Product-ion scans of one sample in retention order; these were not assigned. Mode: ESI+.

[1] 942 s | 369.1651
> 20 % | 194.9991, 323.1359, 369.1635
5–20 % | 151.0090

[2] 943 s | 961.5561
> 20 % | 961.5517
5–20 % | 812.4681, 830.4568
≤ 5 % | 187.1518, 254.1547, 284.1518, 441.2178, 468.2267, 468.2701, 480.2670, 599.3433, 642.3741, 812.4117, 812.4471

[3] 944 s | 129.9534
> 20 % | 51.0258, 56.0532, 60.9882, 77.0406, 84.0443, 103.0516
5–20 % | 55.9371, 56.9375, 69.0719, 71.9295, 71.9335, 75.0234, 86.0912, 88.9101

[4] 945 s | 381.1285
> 20 % | 151.0753, 231.0587, 278.1140, 292.1212, 293.1301, 294.1477, 308.1669, 364.1601
5–20 % | 91.0530, 194.0896, 230.0518, 248.1076, 280.1333, 292.1384

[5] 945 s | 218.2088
> 20 % | 84.0810, 156.0987, 200.1230
5–20 % | 83.0451, 126.0959, 138.0915
≤ 5 % | 182.1091

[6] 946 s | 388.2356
> 20 % | 73.0479, 250.9645, 267.0011, 355.0569, 355.0750, 371.1051
5–20 % | 57.0761, 111.0429, 129.0542, 190.9917, 222.9330, 248.9892, 268.9940, 281.0458

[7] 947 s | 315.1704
> 20 % | 190.1214, 228.0948, 315.1703
5–20 % | 70.0699, 103.0548, 118.0635, 119.0773, 131.0490, 172.1098

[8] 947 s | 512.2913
> 20 % | 70.0645, 86.0982, 184.0739, 229.1559
5–20 % | 192.0706, 284.1838, 284.2029

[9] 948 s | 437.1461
> 20 % | 263.0841, 419.1400
5–20 % | 195.0540, 235.0896, 236.0676, 291.0661
≤ 5 % | 206.0947, 247.0871

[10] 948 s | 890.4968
> 20 % | 612.3651, 890.4972
5–20 % | 240.1319, 314.2086, 353.2136, 407.1848, 481.2826, 484.3086, 595.3803
≤ 5 % | 182.0889, 384.2619, 501.3182, 594.3538, 612.3226

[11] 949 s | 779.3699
> 20 % | 591.2864, 779.3804
5–20 % | 423.1839, 663.2814, 680.2767, 680.3098
≤ 5 % | 663.3173

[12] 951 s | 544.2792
> 20 % | 155.0829, 263.1434, 320.1599
5–20 % | 70.0668, 120.0799, 498.2645
≤ 5 % | 70.0736

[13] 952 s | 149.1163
> 20 % | 65.0420, 72.9391, 93.0316, 121.0286
5–20 % | 56.9671, 62.9858, 71.9310, 79.0582, 91.0523, 115.0072

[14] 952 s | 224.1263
> 20 % | 192.0009, 208.0329
5–20 % | 116.0070, 119.0027, 119.9994, 134.0099, 161.9555, 165.9849, 175.9804, 176.9769, 190.0204, 190.9977, 207.0258, 210.0102

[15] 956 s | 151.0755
> 20 % | 65.0425, 77.0410, 84.9618, 91.0530, 93.0508, 107.0724
5–20 % | 53.0063, 65.0371, 81.0361, 119.0513

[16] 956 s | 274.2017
> 20 % | 173.0532, 182.0956, 201.0437
5–20 % | 77.0410, 148.9672, 180.0730

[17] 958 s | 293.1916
> 20 % | 67.0541, 84.9598, 91.0537, 101.0588, 121.0250, 149.0178, 149.0285, 167.0286, 171.0025, 201.0415
5–20 % | 65.0431, 85.0236, 191.1115, 247.0427

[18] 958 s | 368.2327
> 20 % | 151.0859, 368.2307
5–20 % | 105.0687, 191.1134
≤ 5 % | 70.0685, 131.0045, 133.0740, 134.0842, 150.0505, 153.9977, 223.1610, 237.0672, 287.2034, 327.1423

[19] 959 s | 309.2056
> 20 % | 79.0596, 149.0900, 180.0732, 193.0818, 205.0853, 206.0837, 263.0763, 263.0869, 273.1938, 291.0723
5–20 % | 79.0633, 140.0510, 203.0569, 205.0638

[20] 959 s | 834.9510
> 20 % | 611.2931, 769.4026, 834.9482
5–20 % | 583.2965, 588.3030, 653.8470, 691.3555, 719.8652, 825.9456
≤ 5 % | 458.2998, 597.2797, 597.3043, 755.4044, 777.3673

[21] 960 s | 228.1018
> 20 % | 77.0385, 152.0638, 165.0694, 167.0741, 180.0800, 182.0997, 228.0992
5–20 % | 55.0561, 115.0572, 128.0605, 139.0537, 145.9308

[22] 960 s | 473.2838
> 20 % | 382.1818
5–20 % | 198.1281, 199.1793

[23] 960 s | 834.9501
> 20 % | 611.2897, 719.8710, 769.3992, 834.9573
5–20 % | 439.7186, 505.2563, 583.3009, 588.2888, 597.2849, 660.3708, 691.3176, 710.8557, 755.4125, 760.3982

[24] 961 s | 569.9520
> 20 % | 136.0747, 292.1794, 531.9435
5–20 % | 86.0928, 275.1637

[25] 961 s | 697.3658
> 20 % | 697.3586
5–20 % | 110.0722, 303.1475, 532.2712
≤ 5 % | 86.0941, 213.1273, 285.1266, 532.2950

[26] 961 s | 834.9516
> 20 % | 834.9496
5–20 % | 268.1302, 458.2980, 588.3243, 611.2855, 611.3088, 701.8339, 710.8520, 719.8785, 755.4071, 760.4099, 769.3989, 795.3737, 795.4117

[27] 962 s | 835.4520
> 20 % | 835.4561
5–20 % | 86.0974, 272.1532, 611.2683, 611.3090, 612.2906, 654.3417, 691.8553, 720.3489, 755.8706, 755.9133, 767.4010, 769.8757, 769.9224

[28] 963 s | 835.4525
> 20 % | 769.9001, 835.4532
5–20 % | 611.2899, 652.2650, 663.3771, 720.3746
≤ 5 % | 186.1237, 431.2052, 610.2444, 760.9071, 769.9302, 795.3752

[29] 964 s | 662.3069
> 20 % | 120.0824, 156.0781, 262.1199, 325.1188, 439.2002, 439.2194, 441.1999, 441.2243, 458.2259, 476.7141, 486.2204, 644.1541, 653.3168, 653.7994

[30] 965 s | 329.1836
> 20 % | 98.9862, 329.1807
5–20 % | 174.9869, 175.0000, 217.0922, 229.1138

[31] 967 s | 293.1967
> 20 % | 91.0544, 93.0714, 101.0575, 201.0436
5–20 % | 65.0414, 149.0238, 275.1265, 275.1967
≤ 5 % | 82.9852, 84.9560

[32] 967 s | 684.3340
> 20 % | 73.0516, 147.0684, 200.1374, 207.0292, 221.0906, 266.9956, 281.0598, 341.0070, 355.0544, 355.0776, 429.0739, 429.0995
5–20 % | 120.0815, 375.1856

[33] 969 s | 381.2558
> 20 % | 86.1000, 171.0247, 175.1493, 237.8958, 335.1959

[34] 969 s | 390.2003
> 20 % | 73.0497, 250.9838, 268.9952, 283.0533, 357.0703
5–20 % | 133.9920, 188.0762, 207.0085, 252.9535, 267.0081, 268.0110, 373.0860
≤ 5 % | 188.0558

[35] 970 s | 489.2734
> 20 % | 70.0676, 120.0799, 183.1508, 211.1399, 217.1317, 245.1187, 245.1342, 342.2375, 358.2148, 376.2178
5–20 % | 86.0984, 211.1482, 229.1486, 245.1910

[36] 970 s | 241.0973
> 20 % | 140.0474, 167.0599
5–20 % | 166.0489, 185.0682, 195.0490
≤ 5 % | 139.0399

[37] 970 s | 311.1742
> 20 % | 181.0795, 182.0793, 221.0901, 293.1667, 311.1746
5–20 % | 69.0701, 177.0925, 265.1562

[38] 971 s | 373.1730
> 20 % | 73.0491, 226.0997, 248.9978, 250.9650, 252.9555, 252.9710, 266.9891, 267.0051, 268.9979, 269.0097, 283.0415, 357.0530, 357.0705, 373.1692

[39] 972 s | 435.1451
> 20 % | 56.9694, 256.1002, 301.1183, 389.1280
5–20 % | 124.0456, 166.0571, 273.1229, 284.9149
≤ 5 % | 90.9845

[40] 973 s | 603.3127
> 20 % | 490.2311, 603.3143
5–20 % | 86.1018
≤ 5 % | 120.0761, 274.1278

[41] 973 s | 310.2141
> 20 % | 101.0594, 250.9054
5–20 % | 133.1000
≤ 5 % | 149.0230

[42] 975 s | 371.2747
> 20 % | 73.0481, 250.9647, 266.9989, 355.0697
5–20 % | 133.0160, 149.0440, 178.9646, 206.9943, 207.0344, 222.9375, 248.9886, 265.0221, 268.9750, 281.0536

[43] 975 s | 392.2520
> 20 % | 149.0235, 150.0265
5–20 % | 71.0865
≤ 5 % | 168.0371

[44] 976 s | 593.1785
> 20 % | 221.0820, 266.9827, 267.0002, 281.0458, 281.0622, 347.0847, 355.0531, 355.0719

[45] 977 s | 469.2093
> 20 % | 174.0361, 232.1711, 301.1745, 302.1823, 348.1742
5–20 % | 131.0846, 232.1912, 302.1701, 347.1817, 423.1694, 469.2128

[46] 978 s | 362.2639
> 20 % | 72.0831, 144.1023, 146.1175
5–20 % | 55.0574, 172.0936, 317.2042
≤ 5 % | 211.1285

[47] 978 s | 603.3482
> 20 % | 70.0666, 130.0657, 183.1478, 211.1456, 234.1242, 342.2381, 359.1738, 489.3253, 603.3423
5–20 % | 120.0846, 175.0872, 245.1836, 300.1396, 324.2213

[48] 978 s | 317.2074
> 20 % | 72.0838, 144.0986, 146.1168
5–20 % | 55.0571, 172.0956

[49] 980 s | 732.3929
> 20 % | 373.1929, 732.3995
5–20 % | 120.0755, 173.1265, 227.1737, 355.1883, 373.1799, 401.1789, 456.2244, 573.2791, 583.2621, 583.2745, 583.2961, 601.2941

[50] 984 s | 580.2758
> 20 % | 120.0813, 233.1659, 261.1595, 421.1749, 467.1960, 580.2719
5–20 % | 182.0539, 274.1068, 335.2040, 421.1952, 449.1969, 467.1713
≤ 5 % | 86.1007, 274.1220

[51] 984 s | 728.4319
> 20 % | 183.1549, 728.4266
5–20 % | 217.1359, 342.2372, 450.2669, 710.4319

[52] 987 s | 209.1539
> 20 % | 77.0424, 84.9585, 91.0537, 114.9959, 132.9053, 149.9072, 150.9074, 152.0651, 192.9890
5–20 % | 56.9672, 79.0548, 80.0489, 84.9651, 209.1522

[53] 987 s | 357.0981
> 20 % | 73.0497, 87.0465, 115.0397, 159.0036, 199.0398, 239.1196, 267.9972
5–20 % | 55.0220, 57.0727, 71.0893, 74.0512, 120.0752, 139.0344, 268.9846

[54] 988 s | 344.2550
> 20 % | 86.0993, 157.1297, 160.1340, 327.0800
5–20 % | 101.0219, 152.0612, 153.0595, 157.1420, 168.0569, 174.9855
≤ 5 % | 77.0459

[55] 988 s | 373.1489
> 20 % | 73.0486, 198.0634, 250.9775, 252.9613, 267.0034, 267.9976, 268.9948, 357.0664
5–20 % | 206.9973, 214.0616, 251.9661, 265.0158, 283.0451, 355.1364

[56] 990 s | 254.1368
> 20 % | 254.1334
5–20 % | 55.9355, 84.9624, 125.0179, 134.0588, 134.0980
≤ 5 % | 61.0349, 73.0285, 79.0557, 167.0038

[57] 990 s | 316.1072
> 20 % | 154.0512, 170.0836, 198.0809, 214.9078, 226.0636, 230.0618, 283.0534
5–20 % | 84.9991, 160.9966, 242.1052, 270.0907, 274.9165, 281.0566, 288.1262

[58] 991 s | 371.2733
> 20 % | 73.0480, 250.9648, 266.9970, 355.0716
5–20 % | 129.0559, 133.0132, 190.9963, 205.0176, 206.9922, 222.9333, 248.9893, 265.0128, 268.9734, 281.0497

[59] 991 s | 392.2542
> 20 % | 149.0232, 150.0273

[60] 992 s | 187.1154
> 20 % | 55.9372, 56.9448, 71.9307, 72.9370, 100.9328
5–20 % | 59.9336, 71.9550, 91.0578, 97.9655, 100.9570, 105.9382, 128.9456, 144.0898, 187.1175

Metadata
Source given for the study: vinegar
Mass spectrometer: Agilent 5977B,  TripleTOF5600
Material: commercial vinegar
Title: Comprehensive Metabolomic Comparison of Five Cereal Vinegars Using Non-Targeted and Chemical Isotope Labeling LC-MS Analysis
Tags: GC-MS, LC-MS
